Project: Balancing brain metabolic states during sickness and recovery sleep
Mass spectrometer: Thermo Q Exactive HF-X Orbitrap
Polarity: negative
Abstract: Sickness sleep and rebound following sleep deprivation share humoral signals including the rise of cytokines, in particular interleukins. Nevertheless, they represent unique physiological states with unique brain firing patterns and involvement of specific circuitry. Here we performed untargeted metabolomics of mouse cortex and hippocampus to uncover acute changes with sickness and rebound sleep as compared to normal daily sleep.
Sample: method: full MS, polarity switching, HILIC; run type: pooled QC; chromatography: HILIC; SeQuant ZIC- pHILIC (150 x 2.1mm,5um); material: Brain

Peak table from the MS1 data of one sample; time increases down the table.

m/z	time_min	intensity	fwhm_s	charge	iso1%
96.9695	22.13	1.9e6	40	-	-
87.0451	22.15	3.5e6	13	-	-
93.0345	22.17	3.6e6	10	-	-
84.0090	22.17	1.3e6	132	-	-
76.9700	22.23	3.5e5	209	-	-
87.0450	22.25	3.4e6	8	-	-
174.0406	22.25	2.7e6	8	-	-
138.0195	22.27	3.4e6	23	-	-
219.1752	22.27	2.9e6	5	-	-
121.0293	22.28	4.0e6	24	-	-
157.1232	22.28	4.0e6	15	-	-
89.0243	22.28	1.3e6	124	-	-
115.0764	22.30	4.6e6	6	-	-
128.0352	22.30	4.5e6	8	-	-
106.0409	22.30	4.2e6	11	1	5
93.0345	22.30	3.6e6	9	-	-
85.0294	22.30	7.8e5	28	-	-
91.0300	22.30	5.2e5	11	-	-
107.0362	22.32	1.4e6	3	-	-
132.0566	22.32	9.5e5	5	-	-
109.0406	22.32	9.1e5	13	-	-
163.0623	22.32	6.9e5	5	-	-
121.0518	22.32	6.1e5	6	-	-
148.0515	22.32	5.2e5	5	-	-
145.0518	22.32	4.9e5	8	-	-
134.0359	22.32	4.1e5	5	-	-
92.0253	22.32	3.8e5	23	1	11
133.0518	22.32	3.7e5	6	-	-
136.0514	22.32	3.7e5	8	-	-
120.0566	22.32	3.4e5	5	-	-
147.0675	22.32	3.3e5	7	-	-
122.0358	22.32	3.3e5	5	-	-
131.0361	22.32	3.1e5	7	-	-
118.0409	22.32	3.0e5	5	-	-
143.1076	22.36	3.1e6	10	-	-
166.9935	22.38	1.1e6	10	-	-
91.0220	22.42	4.6e6	22	-	-
138.0195	22.42	3.4e6	10	-	-
255.2328	22.42	2.9e6	10	-	-
106.0409	22.44	2.2e6	10	-	-
84.0090	22.44	1.2e6	31	-	-
166.9935	22.48	1.2e6	9	1	4
121.0294	22.49	3.8e6	9	-	-
93.0345	22.51	3.5e6	14	-	-
107.0362	22.51	7.4e5	9	-	-
106.0410	22.55	3.5e6	5	-	-
126.0308	22.55	7.0e5	131	-	-
82.0410	22.55	4.0e5	5	-	-
112.0515	22.59	1.5e6	33	-	-
85.0294	22.59	7.7e5	16	-	-
174.0406	22.61	2.6e6	11	-	-
129.0920	22.61	2.6e6	10	-	-
151.0399	22.61	5.7e5	10	-	-
128.0352	22.63	4.5e6	31	-	-
101.0607	22.63	4.2e6	8	-	-
219.1753	22.63	3.3e6	34	-	-
255.2329	22.63	2.9e6	11	-	-
73.0295	22.63	2.0e6	11	-	-
166.9936	22.63	1.1e6	6	-	-
138.0196	22.65	3.4e6	8	-	-
152.0352	22.65	4.1e5	29	-	-
93.0345	22.67	3.6e6	6	-	-
132.0566	22.71	3.4e5	11	-	-
107.0362	22.72	4.5e5	5	-	-
93.0345	22.80	3.7e6	9	-	-
174.0406	22.80	2.5e6	10	-	-
237.1243	22.80	2.2e6	93	-	-
73.0294	22.80	2.0e6	13	-	-
96.9695	22.80	1.9e6	18	-	-
85.0294	22.80	7.6e5	11	-	-
106.0409	22.82	3.0e6	5	-	-
255.2328	22.84	3.1e6	26	-	-
129.0920	22.84	2.5e6	22	-	-
152.0352	22.84	4.7e5	23	-	-
93.0345	22.90	3.4e6	6	-	-
101.0607	22.93	4.1e6	8	-	-
143.1076	22.93	3.1e6	21	-	-
106.0410	22.93	2.4e6	11	-	-
121.0294	22.95	3.9e6	11	-	-
174.0406	22.97	2.7e6	16	-	-
73.0294	22.97	2.0e6	14	-	-
112.0515	22.97	1.5e6	15	-	-
91.0220	22.99	4.6e6	13	-	-
138.0195	22.99	3.5e6	20	-	-
96.9695	22.99	1.8e6	8	-	-
101.0607	23.05	4.1e6	5	-	-
143.1076	23.05	3.1e6	6	-	-
109.0406	23.11	1.2e6	5	-	-
166.9935	23.11	1.2e6	37	-	-
107.0362	23.11	7.8e5	5	-	-
91.0301	23.11	6.8e5	5	-	-
132.0566	23.11	5.9e5	5	-	-
163.0620	23.11	4.6e5	5	-	-
136.0515	23.11	4.5e5	5	-	-
82.0410	23.11	4.1e5	5	-	-
148.0515	23.11	4.0e5	5	-	-
145.0518	23.11	3.9e5	7	-	-
120.0566	23.11	3.9e5	5	-	-
133.0518	23.11	3.2e5	5	-	-
111.0563	23.11	3.1e5	5	-	-
121.0518	23.11	3.0e5	6	-	-
143.1076	23.14	3.2e6	5	-	-
219.1753	23.14	3.0e6	18	-	-
93.0345	23.18	3.8e6	5	-	-
138.0195	23.18	3.6e6	17	-	-
255.2328	23.18	2.9e6	7	-	-
174.0406	23.18	2.6e6	45	-	-
96.9695	23.18	1.9e6	7	-	-
128.0352	23.22	4.3e6	14	-	-
87.0451	23.22	3.5e6	8	-	-
96.9695	23.24	1.9e6	9	-	-
106.0409	23.26	4.2e6	5	-	-
107.0362	23.26	6.1e5	5	-	-
91.0300	23.26	5.0e5	5	-	-
82.0410	23.26	4.5e5	5	-	-
132.0565	23.26	4.3e5	5	-	-
136.0514	23.26	3.8e5	5	-	-
163.0620	23.26	3.8e5	5	-	-
145.0518	23.26	3.1e5	6	-	-
148.0515	23.26	3.0e5	5	-	-
85.0294	23.30	7.7e5	17	-	-
87.0451	23.32	3.5e6	10	-	-
143.1076	23.32	3.3e6	8	-	-
129.0920	23.34	2.5e6	23	-	-
73.0294	23.34	2.1e6	16	-	-
84.0090	23.34	1.2e6	39	-	-
166.9936	23.34	9.7e5	7	-	-
101.0606	23.37	4.2e6	5	-	-
87.0451	23.39	3.4e6	7	-	-
112.0515	23.41	1.4e6	31	-	-
93.0345	23.45	3.8e6	18	-	-
89.0244	23.45	1.5e6	71	-	-
255.2329	23.47	2.9e6	24	-	-
96.9695	23.47	1.9e6	8	-	-
85.0294	23.49	7.6e5	15	-	-
128.0352	23.53	4.2e6	14	-	-
219.1753	23.53	3.4e6	39	-	-
96.9695	23.55	1.9e6	19	-	-
84.0090	23.55	1.2e6	16	-	-
101.0607	23.56	4.5e6	5	-	-
121.0294	23.56	4.2e6	30	-	-
112.9855	23.56	7.5e5	8	-	-
143.1076	23.60	3.4e6	27	-	-
101.0243	23.60	6.0e5	77	-	-
152.0352	23.62	4.5e5	65	-	-
73.0294	23.64	2.1e6	29	-	-
166.9935	23.64	1.0e6	16	-	-
101.0607	23.66	4.4e6	14	-	-
93.0345	23.66	3.9e6	10	-	-
138.0195	23.66	3.6e6	25	-	-
87.0451	23.68	3.6e6	24	-	-
128.0352	23.72	4.1e6	14	-	-
166.9935	23.72	1.0e6	5	-	-
91.0300	23.72	6.0e5	6	-	-
132.0566	23.72	5.7e5	5	-	-
145.0518	23.72	3.8e5	6	-	-
136.0515	23.72	3.7e5	6	-	-
121.0518	23.72	3.1e5	6	-	-
112.9855	23.83	7.8e5	26	-	-
121.0294	23.87	4.3e6	15	-	-
87.0451	23.87	3.7e6	3	-	-
129.0920	23.87	2.7e6	46	-	-
91.0300	23.87	7.6e5	8	-	-
82.0410	23.87	4.8e5	8	-	-
136.0514	23.87	4.5e5	8	-	-
120.0566	23.87	4.2e5	8	-	-
133.0518	23.87	3.2e5	8	-	-
150.0671	23.87	3.1e5	8	-	-
101.0607	23.89	4.5e6	17	-	-
93.0345	23.89	3.8e6	18	-	-
138.0195	23.89	3.5e6	23	-	-
143.1076	23.89	3.4e6	19	-	-
96.9695	23.89	1.8e6	15	-	-
84.0090	23.89	1.1e6	18	-	-
85.0294	23.89	8.3e5	21	-	-
128.0352	23.91	4.1e6	29	-	-
116.9284	23.91	9.6e5	29	-	-
107.0362	23.93	1.0e6	7	-	-
132.0565	23.93	7.5e5	7	-	-
163.0622	23.93	4.8e5	8	-	-
121.0518	23.93	4.2e5	7	-	-
145.0518	23.93	4.0e5	9	-	-
148.0515	23.93	3.9e5	8	-	-
134.0358	23.93	3.1e5	8	-	-
87.0451	23.95	3.6e6	19	-	-
112.0515	23.95	1.3e6	105	-	-
89.0244	24.00	1.4e6	13	-	-
174.0406	24.04	2.6e6	18	-	-
166.9935	24.04	1.2e6	22	-	-
84.0091	24.04	1.1e6	7	-	-
85.0295	24.04	8.3e5	8	-	-
73.0294	24.10	2.2e6	18	-	-
123.0215	24.10	3.9e5	30	-	-
96.9695	24.12	1.8e6	9	-	-
89.0244	24.12	1.5e6	6	-	-
84.0090	24.16	1.1e6	6	-	-
121.0294	24.18	4.0e6	11	-	-
109.0406	24.18	1.3e6	11	-	-
107.0362	24.18	7.8e5	11	-	-
132.0566	24.18	6.4e5	11	-	-
136.0515	24.18	5.0e5	11	-	-
145.0518	24.18	4.4e5	6	-	-
148.0515	24.18	4.3e5	11	-	-
120.0566	24.18	4.3e5	11	-	-
107.0443	24.18	3.1e5	7	1	13
150.0671	24.18	3.1e5	11	-	-
83.0250	24.19	1.3e6	7	-	-
91.0300	24.19	8.2e5	3	-	-
82.0410	24.19	6.7e5	5	-	-
163.0622	24.19	4.9e5	8	-	-
110.0358	24.19	4.3e5	7	-	-
111.0563	24.19	4.1e5	6	-	-
133.0518	24.19	3.9e5	7	-	-
97.0406	24.19	3.1e5	6	-	-
68.0141	24.19	3.0e5	10	-	-
122.0358	24.19	3.0e5	9	-	-
81.0457	24.19	2.9e5	6	-	-
143.1076	24.23	3.3e6	8	-	-
138.0195	24.25	3.4e6	18	-	-
129.0920	24.25	2.5e6	10	-	-
112.9855	24.25	7.1e5	5	-	-
163.0624	24.27	4.9e5	7	-	-
101.0607	24.29	4.3e6	19	-	-
84.0090	24.29	1.1e6	11	-	-
255.2329	24.31	3.0e6	39	-	-
96.9695	24.31	1.9e6	27	-	-
102.0559	24.31	4.7e5	120	-	-
157.1232	24.33	4.6e6	133	-	-
101.0608	24.33	4.2e6	6	-	-
143.1076	24.33	3.5e6	8	-	-
73.0294	24.33	2.1e6	25	-	-
123.0215	24.33	4.7e5	23	-	-
106.0410	24.37	3.7e6	6	-	-
121.0294	24.39	4.0e6	5	-	-
174.0406	24.39	2.6e6	26	-	-
76.9700	24.48	3.5e5	25	-	-
101.0243	24.50	5.7e5	21	-	-
107.0362	24.54	6.0e5	22	-	-
132.0565	24.54	5.4e5	11	-	-
120.0565	24.54	4.2e5	5	-	-
148.0515	24.54	3.1e5	11	-	-
84.0090	24.56	1.2e6	26	-	-
101.0606	24.58	4.3e6	11	-	-
93.0344	24.58	4.0e6	8	-	-
255.2328	24.60	3.0e6	16	-	-
129.0920	24.60	2.6e6	14	-	-
166.9935	24.60	1.2e6	21	-	-
73.0294	24.63	2.1e6	6	-	-
136.0514	24.63	3.6e5	22	-	-
121.0294	24.65	4.2e6	6	-	-
143.1076	24.65	3.3e6	16	-	-
93.0345	24.71	3.8e6	10	-	-
143.1076	24.79	3.5e6	13	-	-
283.2641	24.79	2.0e6	26	-	-
96.9695	24.79	2.0e6	8	-	-
85.0294	24.79	8.6e5	45	-	-
116.9284	24.79	7.6e5	32	-	-
121.0294	24.80	4.4e6	6	-	-
138.0195	24.80	3.6e6	13	-	-
255.2329	24.80	3.0e6	13	-	-
166.9935	24.80	1.1e6	13	-	-
123.0215	24.80	4.5e5	25	-	-
73.0295	24.82	2.1e6	16	-	-
101.0607	24.84	4.2e6	5	-	-
106.0409	24.84	3.3e6	9	-	-
96.9695	24.84	1.9e6	5	-	-
93.0345	24.86	3.8e6	11	-	-
101.0607	24.92	4.4e6	15	-	-
219.1753	24.92	3.5e6	94	-	-
121.0295	24.94	4.1e6	8	-	-
143.1076	24.94	3.5e6	14	-	-
255.2329	24.94	3.0e6	14	-	-
76.9700	24.94	3.6e5	25	-	-
129.0920	24.96	2.6e6	21	-	-
112.9855	24.96	8.4e5	18	-	-
107.0362	25.00	7.7e5	5	-	-
121.0519	25.00	2.9e5	5	-	-
93.0346	25.03	4.0e6	3	-	-
157.1233	25.05	4.6e6	6	-	-
121.0294	25.05	4.3e6	6	-	-
129.0921	25.05	2.6e6	6	-	-
174.0407	25.05	2.5e6	15	-	-
96.9696	25.05	1.9e6	15	-	-
87.0451	25.07	3.8e6	41	-	-
106.0410	25.09	4.1e6	5	1	5
109.0406	25.09	9.2e5	10	-	-
112.9856	25.09	8.0e5	7	-	-
107.0363	25.09	5.7e5	6	-	-
91.0301	25.09	4.8e5	10	-	-
136.0515	25.09	3.5e5	6	-	-
138.0195	25.15	3.5e6	11	-	-
84.0091	25.15	1.2e6	23	-	-
121.0294	25.17	4.4e6	17	-	-
101.0607	25.17	4.4e6	6	-	-
93.0345	25.17	4.1e6	19	-	-
129.0920	25.17	2.5e6	6	-	-
174.0406	25.17	2.5e6	8	-	-
166.9936	25.17	1.2e6	23	-	-
112.9855	25.17	8.3e5	11	-	-
93.0345	25.19	3.9e6	3	-	-
101.0607	25.28	4.4e6	9	-	-
128.0352	25.30	3.9e6	17	-	-
143.1076	25.30	3.5e6	13	-	-
255.2329	25.30	3.1e6	15	-	-
129.0920	25.30	2.6e6	37	-	-
174.0406	25.30	2.5e6	7	-	-
84.0090	25.30	1.2e6	33	-	-
85.0294	25.32	8.4e5	14	-	-
123.0215	25.32	4.5e5	32	-	-
76.9700	25.32	3.7e5	13	-	-
101.0607	25.34	4.4e6	3	-	-
106.0410	25.34	3.3e6	10	-	-
116.9284	25.34	7.3e5	43	-	-
143.1076	25.36	3.5e6	8	-	-
112.9855	25.38	8.6e5	15	-	-
87.0451	25.40	3.7e6	5	-	-
96.9695	25.40	1.8e6	8	-	-
166.9935	25.40	1.1e6	13	-	-
121.0294	25.41	4.2e6	10	-	-
93.0013	25.41	8.3e5	66	-	-
93.0345	25.51	4.0e6	7	-	-
128.0352	25.51	3.9e6	10	-	-
87.0451	25.51	3.7e6	6	-	-
138.0194	25.51	3.3e6	7	-	-
174.0406	25.51	2.6e6	26	-	-
171.1389	25.51	1.8e6	119	-	-
85.0294	25.51	8.1e5	13	-	-
107.0362	25.51	7.5e5	5	-	-
132.0566	25.51	5.3e5	5	-	-
120.0566	25.51	4.0e5	5	-	-
163.0622	25.51	3.5e5	5	-	-
121.0518	25.51	3.0e5	5	-	-
145.0518	25.51	2.9e5	5	-	-
102.0559	25.53	4.6e5	50	-	-
123.0215	25.53	4.4e5	7	-	-
101.0607	25.55	4.2e6	8	-	-
166.9935	25.59	1.1e6	5	-	-
106.0409	25.64	3.0e6	8	-	-
121.0294	25.66	4.3e6	11	-	-
138.0195	25.66	3.6e6	17	-	-
73.0294	25.66	2.4e6	19	-	-
123.0215	25.66	4.4e5	17	-	-
255.2329	25.68	3.1e6	27	-	-
166.9935	25.72	1.1e6	9	-	-
107.0362	25.76	1.1e6	5	-	-
132.0566	25.76	7.5e5	5	-	-
91.0300	25.76	7.2e5	5	-	-
145.0518	25.76	4.6e5	5	-	-
121.0518	25.76	4.2e5	5	-	-
133.0518	25.76	4.1e5	5	-	-
130.0409	25.76	3.5e5	5	-	-
105.0457	25.76	3.3e5	5	-	-
122.0358	25.76	3.1e5	5	-	-
96.9695	25.78	2.0e6	19	-	-
152.0352	25.78	4.8e5	97	-	-
101.0607	25.80	4.3e6	6	-	-
93.0345	25.80	3.9e6	6	-	-
112.9855	25.83	8.4e5	22	-	-
121.0294	25.85	4.3e6	10	-	-
121.0294	25.89	4.3e6	7	-	-
91.0300	25.93	4.4e5	6	-	-
93.0346	25.95	4.0e6	7	-	-
